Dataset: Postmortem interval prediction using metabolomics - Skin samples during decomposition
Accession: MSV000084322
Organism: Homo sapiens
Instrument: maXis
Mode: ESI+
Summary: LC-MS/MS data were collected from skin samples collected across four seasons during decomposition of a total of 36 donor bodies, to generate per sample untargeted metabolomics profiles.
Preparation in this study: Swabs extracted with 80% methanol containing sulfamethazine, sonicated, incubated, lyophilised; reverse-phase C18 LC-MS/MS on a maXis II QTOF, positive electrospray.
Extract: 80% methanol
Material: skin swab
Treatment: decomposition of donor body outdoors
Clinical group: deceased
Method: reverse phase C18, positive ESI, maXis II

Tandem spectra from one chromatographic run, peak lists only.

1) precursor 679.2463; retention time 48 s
337.037 45
337.104 608
338.110 60
365.032 107
365.064 49
365.134 999
366.096 128
366.135 234
367.111 35

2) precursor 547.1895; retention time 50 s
233.079 167
234.051 45
234.078 31
337.103 999
338.102 232
339.106 44

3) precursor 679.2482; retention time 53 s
337.105 374
338.072 31
338.106 101
365.135 999
366.102 50
366.145 211
367.124 30

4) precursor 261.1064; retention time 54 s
191.067 66
201.021 65
214.071 37
219.052 45
243.100 69
261.106 999

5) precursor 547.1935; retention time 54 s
114.075 38
187.007 37
233.075 302
234.053 30
234.084 34
253.958 31
300.005 44
304.301 32
333.022 40
337.032 68
337.103 999
338.048 77
338.111 248
339.096 36
368.972 67
413.243 37
425.023 36
457.110 33
471.971 38

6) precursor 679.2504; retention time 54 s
337.006 73
337.047 69
337.104 533
338.103 109
339.107 33
365.001 47
365.040 33
365.136 999
366.086 32
366.136 221
367.125 49

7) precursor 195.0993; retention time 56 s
133.085 255
159.059 278
162.041 240
171.028 137
176.055 159
177.083 163
177.105 233
195.095 999

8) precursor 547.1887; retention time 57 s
233.087 136
337.033 40
337.105 999
338.106 149

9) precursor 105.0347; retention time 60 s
104.109 181
105.032 999
105.259 58

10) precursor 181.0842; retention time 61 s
93.070 172
177.987 198
181.082 999

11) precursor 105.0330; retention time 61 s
105.034 999

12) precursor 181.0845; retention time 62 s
106.037 36
121.101 34
137.093 154
143.905 34
151.060 60
153.093 51
159.963 149
165.093 71
177.970 103
181.084 999

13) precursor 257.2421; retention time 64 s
83.049 303
97.065 214
109.101 254
149.126 263
163.073 580
175.024 223
177.044 205
186.161 232
189.116 330
211.982 241
215.012 223
225.134 236
234.056 192
239.115 227
242.982 201
251.005 147
255.042 178
257.242 999

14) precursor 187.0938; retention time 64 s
127.033 308
127.065 187
144.859 55
168.076 197
169.071 545
169.129 257
170.100 212
187.092 999

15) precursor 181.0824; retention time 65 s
109.103 653
139.047 653
140.944 691
158.959 487
159.966 384
165.104 999
165.125 512
177.976 884

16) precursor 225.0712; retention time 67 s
99.052 188
157.082 565
159.971 652
167.060 709
190.970 724
207.023 709
208.139 608
209.165 999

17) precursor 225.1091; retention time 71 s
98.973 213
206.076 129
207.104 169
214.005 262
225.111 999

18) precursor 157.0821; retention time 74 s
139.069 151
139.122 257
157.084 999

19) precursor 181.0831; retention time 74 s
89.933 365
105.037 295
141.917 183
141.943 263
157.956 140
159.971 295
163.063 145
181.083 999

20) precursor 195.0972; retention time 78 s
164.049 495
177.048 324
178.031 396
190.957 999

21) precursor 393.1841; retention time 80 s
165.093 101
167.029 52
183.096 135
188.074 65
195.104 70
232.039 69
233.039 147
233.079 999
233.222 42
234.061 166
235.063 124
254.980 54
255.123 80
261.106 43
265.146 77
311.170 69
313.166 47
328.223 43
347.180 68
371.173 66
374.134 56
379.262 63
389.229 83

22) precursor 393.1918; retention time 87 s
125.095 41
149.024 81
149.060 66
151.099 54
183.083 101
184.100 41
188.054 40
199.062 49
205.087 56
231.051 42
233.016 108
233.075 999
233.286 61
234.078 195
235.094 44
246.100 72
251.007 49
253.029 50
253.044 64
255.082 61
289.098 56
333.920 56
345.082 55
376.173 47
376.260 70
377.144 42
377.288 55
389.246 46

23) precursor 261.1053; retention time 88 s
171.082 94
189.053 103
198.137 61
207.137 82
219.068 45
242.222 91
247.070 77
259.055 76
261.106 999

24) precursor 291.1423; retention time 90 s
157.039 60
157.083 94
173.119 88
173.985 70
229.056 108
233.061 71
249.027 61
251.018 73
256.095 43
263.075 70
274.038 118
286.095 40
291.140 999

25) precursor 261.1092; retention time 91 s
132.102 71
143.102 47
143.113 61
215.072 62
216.028 84
217.143 82
239.047 38
242.201 58
245.167 35
261.107 999

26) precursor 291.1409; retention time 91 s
142.137 61
152.075 159
221.077 107
240.107 126
258.091 92
273.030 126
291.144 999

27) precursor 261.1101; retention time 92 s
143.112 82
203.033 44
215.031 43
218.999 56
233.024 38
233.063 36
243.039 49
244.040 19
246.138 36
261.107 999

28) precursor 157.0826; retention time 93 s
97.066 203
99.038 152
111.034 300
120.085 215
125.002 289
129.088 242
138.103 242
139.073 195
141.095 535
157.086 999

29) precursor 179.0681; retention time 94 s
86.060 812
105.033 781
121.019 843
123.048 812
133.102 781
161.128 999

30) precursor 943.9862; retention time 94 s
239.128 72
307.113 61
321.223 87
402.971 61
431.147 84
519.224 65
545.923 23
555.247 79
558.276 84
614.844 61
620.954 63
677.950 58
677.987 35
686.158 51
714.865 59
835.846 37
901.971 44
941.883 30
943.978 999

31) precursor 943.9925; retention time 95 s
233.069 618
253.116 999
337.094 973
338.116 486
353.086 828
400.942 605
412.807 237
545.971 368
662.179 552
677.980 421
757.118 302
866.640 237
868.607 539
884.290 407
901.329 500
927.219 237

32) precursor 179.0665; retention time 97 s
142.096 427
150.006 210
172.958 483
179.068 999

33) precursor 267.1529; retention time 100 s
85.104 401
93.069 144
123.119 401
142.137 179
151.977 222
155.097 270
176.107 262
183.097 227
209.057 227
214.954 140
222.117 393
231.117 166
243.964 65
244.999 166
245.065 218
247.072 201
247.210 174
249.040 192
249.051 231
249.158 148
251.189 118
265.079 257
267.153 999

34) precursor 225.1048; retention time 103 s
78.952 43
105.035 103
109.099 101
135.028 67
182.985 201
208.140 110
225.107 999

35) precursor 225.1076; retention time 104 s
83.089 175
105.033 172
189.021 153
189.112 131
213.016 106
225.108 999

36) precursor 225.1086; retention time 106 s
99.047 727
173.049 923
179.000 863
207.082 666
207.125 999
209.060 772

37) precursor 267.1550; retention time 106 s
105.024 81
149.064 125
155.101 54
160.996 72
220.054 164
235.179 128
237.037 104
241.042 149
245.010 122
245.110 113
246.045 143
247.054 125
247.232 155
251.234 161
267.154 999

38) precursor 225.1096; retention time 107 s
139.112 203
184.950 95
189.116 44
191.077 185
225.107 999

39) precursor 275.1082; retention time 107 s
151.074 80
155.105 141
171.975 56
179.000 95
181.043 78
197.103 84
207.034 82
217.077 63
217.104 89
229.016 139
229.178 65
233.055 106
235.050 89
247.085 85
251.101 52
258.147 111
259.124 78
275.112 999

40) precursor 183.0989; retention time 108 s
110.037 60
113.946 33
141.963 80
159.898 47
159.949 56
159.972 158
165.078 57
165.092 73
165.121 74
167.111 86
176.988 52
183.097 999

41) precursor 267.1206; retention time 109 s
104.989 628
114.988 414
135.051 771
196.965 857
217.082 999
236.012 871
245.019 713
249.027 600
249.195 528
259.116 628
265.263 214

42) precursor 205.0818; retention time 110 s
105.032 628
134.011 741
141.096 854
147.040 661
162.131 999
162.972 854
169.085 757
170.964 967

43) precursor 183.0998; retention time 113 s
93.072 327
97.049 218
99.043 190
109.108 202
113.963 272
125.066 218
126.068 210
131.081 218
133.020 183
137.063 268
140.064 214
141.081 225
141.955 291
147.066 210
155.112 307
159.967 455
165.059 319
165.086 999
166.090 159
167.120 171
177.993 311
181.035 163

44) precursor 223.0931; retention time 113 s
107.079 999
119.081 950
180.098 622
205.015 491

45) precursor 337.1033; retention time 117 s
335.166 109
337.103 999

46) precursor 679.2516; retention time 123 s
337.100 452
338.101 76
365.135 999
366.137 165
367.138 40

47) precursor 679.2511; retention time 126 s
337.104 607
338.104 131
365.030 31
365.136 999
366.141 235
367.147 78

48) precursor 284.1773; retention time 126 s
89.056 359
95.085 105
97.035 163
107.069 151
111.120 133
121.097 248
125.127 117
133.084 999
135.123 113
149.135 113
153.129 163
169.052 113
172.102 115
177.104 244
178.158 117
179.177 117
181.117 129
181.166 99
185.155 119
195.119 202
221.139 250
230.170 125
235.073 147
239.130 174
247.246 121
248.205 105
263.073 103
265.069 111

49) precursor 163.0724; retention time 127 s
105.002 177
105.033 696
105.074 35
139.970 131
163.074 999

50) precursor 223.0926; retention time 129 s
97.096 126
139.075 141
159.976 84
197.040 131
205.051 96
223.089 999

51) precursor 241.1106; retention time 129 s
85.105 544
99.023 294
105.032 485
150.063 301
151.041 331
161.099 397
163.042 309
163.061 389
174.131 345
177.085 279
178.101 367
181.080 999
183.036 345
198.970 492
207.088 110
219.193 345
225.077 228
235.051 264
237.019 140
237.043 331
